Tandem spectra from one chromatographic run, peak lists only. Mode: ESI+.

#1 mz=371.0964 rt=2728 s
- intense (over 20%): 361.249 195.035
- moderate (5 to 20%): 361.751 355.068 329.005 310.995 285.008 268.948 240.029 116.967

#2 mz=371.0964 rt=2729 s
- intense (over 20%): 355.023
- moderate (5 to 20%): 361.326 353.120 328.926 259.118
- faint (up to 5%): 354.342 283.064 241.089 146.968 128.979

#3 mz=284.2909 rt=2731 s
- intense (over 20%): 267.163 266.117 239.204
- moderate (5 to 20%): 248.247 242.124 229.108 225.076 224.160 223.170 184.148

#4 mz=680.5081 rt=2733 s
- intense (over 20%): 185.075 184.072
- moderate (5 to 20%): 186.076
- faint (up to 5%): 124.999

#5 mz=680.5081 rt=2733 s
- intense (over 20%): 184.995 184.018
- moderate (5 to 20%): 186.044

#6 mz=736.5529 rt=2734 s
- intense (over 20%): 678.546 595.471
- moderate (5 to 20%): 596.448 184.126
- faint (up to 5%): 583.606 376.286 185.031

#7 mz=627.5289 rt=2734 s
- intense (over 20%): 627.536 345.273 339.321 265.190
- moderate (5 to 20%): 553.562 342.247 341.289 289.199 271.247 247.132

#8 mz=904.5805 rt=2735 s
- intense (over 20%): 887.539 886.370 846.662 828.502 817.454 679.637 678.553 645.588 644.620 599.584

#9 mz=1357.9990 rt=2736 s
- intense (over 20%): 680.523 679.529 678.565
- moderate (5 to 20%): 862.614 694.561 693.556 692.556
- faint (up to 5%): 1298.935 863.668 861.676

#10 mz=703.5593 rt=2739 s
- intense (over 20%): 185.014 183.991
- moderate (5 to 20%): 685.589 185.983

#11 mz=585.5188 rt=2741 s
- intense (over 20%): 567.430 287.191 271.255 269.157 203.080
- moderate (5 to 20%): 568.508 353.295 281.253 263.216 157.107

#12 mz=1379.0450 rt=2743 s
- intense (over 20%): 862.589 861.589 702.573 701.612 679.537 678.543
- moderate (5 to 20%): 693.559 692.637
- faint (up to 5%): 716.641 715.526

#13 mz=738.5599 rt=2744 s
- intense (over 20%): 597.453
- moderate (5 to 20%): 680.620 679.537 596.475 595.472 184.028
- faint (up to 5%): 720.539 598.237

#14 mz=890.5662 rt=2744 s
- intense (over 20%): 872.566 845.344 705.688 630.670 585.581
- moderate (5 to 20%): 873.521 854.630 830.568 607.529 183.967

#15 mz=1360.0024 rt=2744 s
- intense (over 20%): 185.075 184.072
- moderate (5 to 20%): 186.076 124.999
- faint (up to 5%): 98.983

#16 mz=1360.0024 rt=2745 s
- intense (over 20%): 682.608 681.529 680.515 679.523 678.493
- moderate (5 to 20%): 1301.020 863.717 694.594 693.613 692.650

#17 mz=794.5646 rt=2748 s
- intense (over 20%): 609.526 183.983
- moderate (5 to 20%): 735.472 653.650 339.228
- faint (up to 5%): 776.618 713.585 610.242 300.115

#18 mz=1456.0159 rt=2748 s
- intense (over 20%): 778.527 678.503
- moderate (5 to 20%): 961.674 938.610 937.656 792.568 755.546 754.556 692.533
- faint (up to 5%): 1396.969

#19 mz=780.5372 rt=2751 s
- intense (over 20%): 184.992 184.034
- moderate (5 to 20%): 762.518 721.590 593.491 563.549 396.325 186.040
- faint (up to 5%): 639.593 422.280

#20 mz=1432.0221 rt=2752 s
- intense (over 20%): 755.572 754.589 679.535 678.523
- moderate (5 to 20%): 915.663 769.620 768.566 732.603 693.682 692.513

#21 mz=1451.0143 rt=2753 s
- intense (over 20%): 788.671 774.674 773.729 772.635 679.557 678.515
- moderate (5 to 20%): 1192.857 1102.172 934.689 702.632

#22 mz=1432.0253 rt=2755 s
- intense (over 20%): 754.509 678.504
- moderate (5 to 20%): 937.584 861.646 768.572 692.607
- faint (up to 5%): 1372.950 728.546 679.556

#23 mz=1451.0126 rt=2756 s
- intense (over 20%): 184.072
- moderate (5 to 20%): 1233.378 1183.340 1112.287 896.745 528.254 504.082 461.694 220.949 124.999

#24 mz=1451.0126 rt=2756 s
- intense (over 20%): 933.722 773.591 772.502 750.607 678.577
- moderate (5 to 20%): 1099.735 861.861 701.608 693.545 679.608

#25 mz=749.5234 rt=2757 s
- intense (over 20%): 731.532 564.548 183.982
- moderate (5 to 20%): 691.530 690.463 608.512 497.381 422.373 339.294 184.990

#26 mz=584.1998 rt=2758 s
- intense (over 20%): 239.074 238.078 237.078
- moderate (5 to 20%): 313.093
- faint (up to 5%): 312.097 311.096 184.073

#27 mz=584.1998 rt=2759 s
- intense (over 20%): 535.099
- moderate (5 to 20%): 239.028 238.018 237.019
- faint (up to 5%): 373.061 313.144

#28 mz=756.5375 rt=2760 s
- intense (over 20%): 184.997 183.991
- moderate (5 to 20%): 697.455 615.529 261.944 185.978
- faint (up to 5%): 738.575 601.534 573.586

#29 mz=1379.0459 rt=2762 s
- intense (over 20%): 861.576 701.607 678.539
- moderate (5 to 20%): 692.544
- faint (up to 5%): 884.640 862.416 715.567 700.565 683.634

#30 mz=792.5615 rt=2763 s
- intense (over 20%): 774.513 651.563 607.645 385.227 184.003
- moderate (5 to 20%): 734.551 575.494 437.283 408.241 310.246

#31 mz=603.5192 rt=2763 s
- intense (over 20%): 585.557 529.476 347.227 346.237 345.229 328.239 290.188 289.236 239.141
- moderate (5 to 20%): 265.272

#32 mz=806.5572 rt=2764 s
- intense (over 20%): 184.023
- moderate (5 to 20%): 788.509 661.434 386.252 385.202 186.042 185.010
- faint (up to 5%): 747.521 621.580 341.340

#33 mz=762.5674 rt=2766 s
- intense (over 20%): 704.564 621.534 184.001
- moderate (5 to 20%): 744.621 603.554 577.440 185.103
- faint (up to 5%): 702.524 609.595 376.301

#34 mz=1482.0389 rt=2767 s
- intense (over 20%): 804.555 778.524 704.518 678.510
- moderate (5 to 20%): 1423.069 961.575 818.601 792.574 718.572 692.552

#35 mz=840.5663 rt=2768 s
- intense (over 20%): 655.587
- moderate (5 to 20%): 822.657 781.584 780.521 656.391 654.617 569.387 184.098
- faint (up to 5%): 653.518 570.426

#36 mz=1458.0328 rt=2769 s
- intense (over 20%): 780.557 779.540 778.609 754.587 704.631 680.532 679.527 678.522
- moderate (5 to 20%): 1399.004 793.644

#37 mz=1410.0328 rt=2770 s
- intense (over 20%): 706.544 705.553 704.534
- moderate (5 to 20%): 1350.982 888.599 720.573 719.567 718.537
- faint (up to 5%): 889.628 732.619

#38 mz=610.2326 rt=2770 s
- intense (over 20%): 355.067 185.075 184.072 104.106
- moderate (5 to 20%): 592.454 591.453 186.076 105.110
- faint (up to 5%): 299.061 221.082

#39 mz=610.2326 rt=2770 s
- intense (over 20%): 592.472 591.459 355.014
- moderate (5 to 20%): 183.983
- faint (up to 5%): 593.167 533.208 371.103 221.126 185.034

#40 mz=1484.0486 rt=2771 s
- intense (over 20%): 184.072
- moderate (5 to 20%): 185.075 124.999
- faint (up to 5%): 186.076 98.984

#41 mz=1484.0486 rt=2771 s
- intense (over 20%): 805.592 780.550 779.540 778.553 706.541 705.539 704.523
- moderate (5 to 20%): 1425.061 806.557 679.608

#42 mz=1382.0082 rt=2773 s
- intense (over 20%): 704.520 678.516
- moderate (5 to 20%): 887.582 861.517 718.520 692.527
- faint (up to 5%): 1323.002 705.486 679.444

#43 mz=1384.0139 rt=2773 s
- intense (over 20%): 706.547 705.544 704.551 680.508 679.514 678.510
- moderate (5 to 20%): 719.575 718.562 693.576 692.514

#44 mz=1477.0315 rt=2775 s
- intense (over 20%): 1418.129 959.462 799.656 798.659 773.599 772.652 718.860 705.612 704.532 678.522

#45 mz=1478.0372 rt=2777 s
- intense (over 20%): 961.553 778.552 701.548
- moderate (5 to 20%): 792.592
- faint (up to 5%): 962.644 801.586 800.571 779.398 715.685 683.607

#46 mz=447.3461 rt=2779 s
- intense (over 20%): 289.047 141.082
- moderate (5 to 20%): 307.170 148.977 99.091 85.080

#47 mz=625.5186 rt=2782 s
- intense (over 20%): 341.247
- moderate (5 to 20%): 369.166 341.914 339.263 313.226
- faint (up to 5%): 608.265 607.384 295.205 267.144 239.226

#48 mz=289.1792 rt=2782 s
- intense (over 20%): 272.272 271.151
- moderate (5 to 20%): 261.185 253.229 246.207 229.128 227.145 165.140 163.196 161.194

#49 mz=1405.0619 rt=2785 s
- intense (over 20%): 887.585 704.521 701.562
- moderate (5 to 20%): 718.618
- faint (up to 5%): 888.568 715.582 702.638 683.595

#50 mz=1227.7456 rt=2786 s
- intense (over 20%): 1209.914 807.695 707.672 704.571 524.458
- moderate (5 to 20%): 1196.390 718.466 538.452 506.449 264.291

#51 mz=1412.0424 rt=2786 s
- intense (over 20%): 708.574 707.555 706.556 705.556 704.570
- moderate (5 to 20%): 734.605 721.573 720.641 719.588 678.556

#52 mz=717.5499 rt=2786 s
- intense (over 20%): 183.985
- moderate (5 to 20%): 699.574 658.512 184.906
- faint (up to 5%): 534.503

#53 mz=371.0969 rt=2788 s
- intense (over 20%): 195.035
- moderate (5 to 20%): 361.249 355.067 329.005 310.994 285.008 268.948 116.967
- faint (up to 5%): 361.751 353.041

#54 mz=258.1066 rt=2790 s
- intense (over 20%): 241.115 240.245 216.113 156.037 104.110
- moderate (5 to 20%): 230.154 226.124 212.969 198.142 125.096

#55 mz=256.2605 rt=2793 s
- intense (over 20%): 239.104 238.191 104.059
- moderate (5 to 20%): 256.260 247.842 226.077 196.131 185.192 184.172 183.068

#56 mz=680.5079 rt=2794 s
- intense (over 20%): 185.076 184.072
- moderate (5 to 20%): 186.076
- faint (up to 5%): 124.999

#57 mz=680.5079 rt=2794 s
- intense (over 20%): 185.003 184.006
- moderate (5 to 20%): 185.992
- faint (up to 5%): 662.477

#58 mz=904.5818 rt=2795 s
- intense (over 20%): 846.615 845.905
- moderate (5 to 20%): 886.700 847.702 705.689 608.722 605.959 599.788 583.520
- faint (up to 5%): 726.739

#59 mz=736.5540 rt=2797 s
- intense (over 20%): 595.475 551.515 184.017
- moderate (5 to 20%): 718.519 678.613 184.997
- faint (up to 5%): 677.465 556.539 524.395 186.051

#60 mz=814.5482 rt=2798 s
- intense (over 20%): 673.557 629.557 544.323 183.985
- moderate (5 to 20%): 796.557 628.636 627.560
- faint (up to 5%): 782.634 630.516 184.990

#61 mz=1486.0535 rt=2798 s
- intense (over 20%): 782.581 781.552 780.578 779.595 707.558 706.614 705.548 704.522
- moderate (5 to 20%): 1427.090 778.735

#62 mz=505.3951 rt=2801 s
- intense (over 20%): 488.478 487.323 184.104
- moderate (5 to 20%): 471.273 469.252 460.357 447.235 446.126 283.123 281.089

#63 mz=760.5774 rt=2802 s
- intense (over 20%): 575.495 183.973
- moderate (5 to 20%): 619.481
- faint (up to 5%): 742.525 701.469 700.552 450.363 184.820

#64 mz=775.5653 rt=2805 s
- intense (over 20%): 183.962
- moderate (5 to 20%): 757.538 590.543 184.886
- faint (up to 5%): 716.574

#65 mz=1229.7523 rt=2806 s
- intense (over 20%): 938.719 808.803
- moderate (5 to 20%): 1211.820 1134.136 907.025 809.677 734.708 705.511 704.614 538.518

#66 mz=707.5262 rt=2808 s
- intense (over 20%): 186.076 185.076 184.072
- faint (up to 5%): 187.080 124.999

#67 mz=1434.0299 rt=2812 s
- intense (over 20%): 730.544 729.556 728.561 706.581 705.555 704.546
- moderate (5 to 20%): 1375.050 744.571 743.615 719.615

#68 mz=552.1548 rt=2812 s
- intense (over 20%): 503.146 239.185 237.027
- moderate (5 to 20%): 535.133 534.409 240.266
- faint (up to 5%): 237.788 221.183 137.070 123.134

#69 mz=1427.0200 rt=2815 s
- intense (over 20%): 1075.419 1074.479 726.488 723.565 722.696 705.538
- moderate (5 to 20%): 948.492 721.667 718.642 704.805

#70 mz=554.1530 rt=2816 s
- intense (over 20%): 536.935 505.055 239.006 237.993 236.985
- moderate (5 to 20%): 504.440 241.256 240.130
- faint (up to 5%): 535.426 222.146

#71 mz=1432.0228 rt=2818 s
- intense (over 20%): 728.506 704.516
- moderate (5 to 20%): 911.695 742.508 718.612
- faint (up to 5%): 1372.906 887.687 729.594

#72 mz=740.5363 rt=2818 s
- intense (over 20%): 722.519 599.527 184.102
- moderate (5 to 20%): 682.669 681.466 642.529 617.548 604.712 598.854 551.606

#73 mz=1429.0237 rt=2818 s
- intense (over 20%): 911.615 728.502 701.553
- moderate (5 to 20%): 1411.015 751.775 742.559 683.636
- faint (up to 5%): 1370.226 831.560 700.469

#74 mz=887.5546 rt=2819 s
- intense (over 20%): 704.541 702.651 627.566
- moderate (5 to 20%): 701.885 371.298
- faint (up to 5%): 869.554 313.307 297.250

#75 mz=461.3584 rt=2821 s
- intense (over 20%): 321.165 307.143 303.110 289.096 155.102 141.047 99.071 85.066
- moderate (5 to 20%): 149.054
- faint (up to 5%): 113.086

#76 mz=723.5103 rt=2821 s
- intense (over 20%): 664.462 540.471 184.072
- moderate (5 to 20%): 476.312 450.299 186.076 185.075 146.981
- faint (up to 5%): 590.290 484.003

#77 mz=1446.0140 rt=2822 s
- intense (over 20%): 742.626 704.543
- moderate (5 to 20%): 1387.220 1195.796 925.500 767.584 718.703 717.530 701.558 678.781

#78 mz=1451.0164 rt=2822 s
- intense (over 20%): 1174.909 1099.632 888.717 887.696 882.706 747.609 746.748 727.672 705.604 704.633

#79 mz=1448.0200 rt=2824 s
- intense (over 20%): 744.652 743.661 742.625 728.590 720.417 706.682 704.503
- moderate (5 to 20%): 877.668 734.764 705.596

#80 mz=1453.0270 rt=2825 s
- intense (over 20%): 1200.916 775.587 749.501 748.587 705.566 704.547 679.587 678.489
- moderate (5 to 20%): 788.573 726.679

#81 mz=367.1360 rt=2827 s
- intense (over 20%): 349.243 104.032
- moderate (5 to 20%): 331.140 303.307 269.129 184.008
- faint (up to 5%): 350.155 306.972 241.195 198.107

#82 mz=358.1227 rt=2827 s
- intense (over 20%): 341.166 340.236 322.248 313.233 297.867 266.299 246.211 184.090
- moderate (5 to 20%): 314.174 157.058

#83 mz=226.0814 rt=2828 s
- intense (over 20%): 208.114 184.079
- moderate (5 to 20%): 210.140 209.204 180.164 167.132 166.164 162.170 153.165 113.137

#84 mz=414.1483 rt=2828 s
- intense (over 20%): 397.303 396.119 369.061 184.121
- moderate (5 to 20%): 378.279 370.328 354.391 337.299 326.977 203.190

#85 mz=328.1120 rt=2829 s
- intense (over 20%): 311.126 310.333 251.965
- moderate (5 to 20%): 282.175 268.205 260.259 254.240 253.108 251.047 216.271

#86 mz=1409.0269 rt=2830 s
- intense (over 20%): 705.512 704.529
- moderate (5 to 20%): 1349.945 888.544 719.501 718.537
- faint (up to 5%): 887.498 706.502

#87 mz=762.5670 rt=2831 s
- intense (over 20%): 621.446 183.991
- moderate (5 to 20%): 704.567 577.494
- faint (up to 5%): 744.482 706.542 622.293

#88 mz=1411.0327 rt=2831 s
- intense (over 20%): 707.548 706.550 705.573 704.544
- moderate (5 to 20%): 1352.070 889.685 721.590 720.580 719.563 718.680

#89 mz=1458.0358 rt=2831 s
- intense (over 20%): 754.573 730.565 729.564 728.556 704.513
- moderate (5 to 20%): 1399.029 768.547 744.610 743.532 718.595

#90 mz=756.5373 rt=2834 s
- intense (over 20%): 184.986 184.006
- moderate (5 to 20%): 615.447 396.217 186.020
- faint (up to 5%): 697.566

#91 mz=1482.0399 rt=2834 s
- intense (over 20%): 778.523 754.533 728.560 704.538
- moderate (5 to 20%): 1423.022 961.642 804.609 792.627 742.640 718.691

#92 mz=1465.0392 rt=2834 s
- intense (over 20%): 786.595 775.730 775.034 761.786 760.903 759.668 718.603 706.718 705.596 704.756

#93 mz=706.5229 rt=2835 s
- intense (over 20%): 185.075 184.072
- moderate (5 to 20%): 186.076
- faint (up to 5%): 124.999

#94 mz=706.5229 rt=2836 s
- intense (over 20%): 185.037 184.032
- moderate (5 to 20%): 186.024

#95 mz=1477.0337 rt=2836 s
- intense (over 20%): 774.586 704.520
- moderate (5 to 20%): 788.740 775.396 750.763 718.664
- faint (up to 5%): 1419.115 723.591 705.674 496.315

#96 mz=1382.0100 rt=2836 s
- intense (over 20%): 704.538 678.573
- moderate (5 to 20%): 1322.992 887.663 861.641 718.558 692.526
- faint (up to 5%): 703.927 679.335

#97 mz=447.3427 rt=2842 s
- intense (over 20%): 307.218 289.081 141.069
- moderate (5 to 20%): 149.019 99.046 85.087
- faint (up to 5%): 429.441 289.798

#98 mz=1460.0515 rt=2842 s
- intense (over 20%): 756.545 755.545 754.533 706.542 705.590 704.559
- moderate (5 to 20%): 1401.048 769.660 730.616 719.663

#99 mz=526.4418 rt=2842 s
- intense (over 20%): 509.412 491.412 337.240 229.130
- moderate (5 to 20%): 263.171
- faint (up to 5%): 492.389 385.318 247.152

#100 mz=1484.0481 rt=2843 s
- intense (over 20%): 780.558 756.570 755.525 754.527 730.524 729.520 728.533 704.573
- moderate (5 to 20%): 1424.987 768.565

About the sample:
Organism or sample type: Mus musculus
Material: lung
Strain: C57BL/6J
Method: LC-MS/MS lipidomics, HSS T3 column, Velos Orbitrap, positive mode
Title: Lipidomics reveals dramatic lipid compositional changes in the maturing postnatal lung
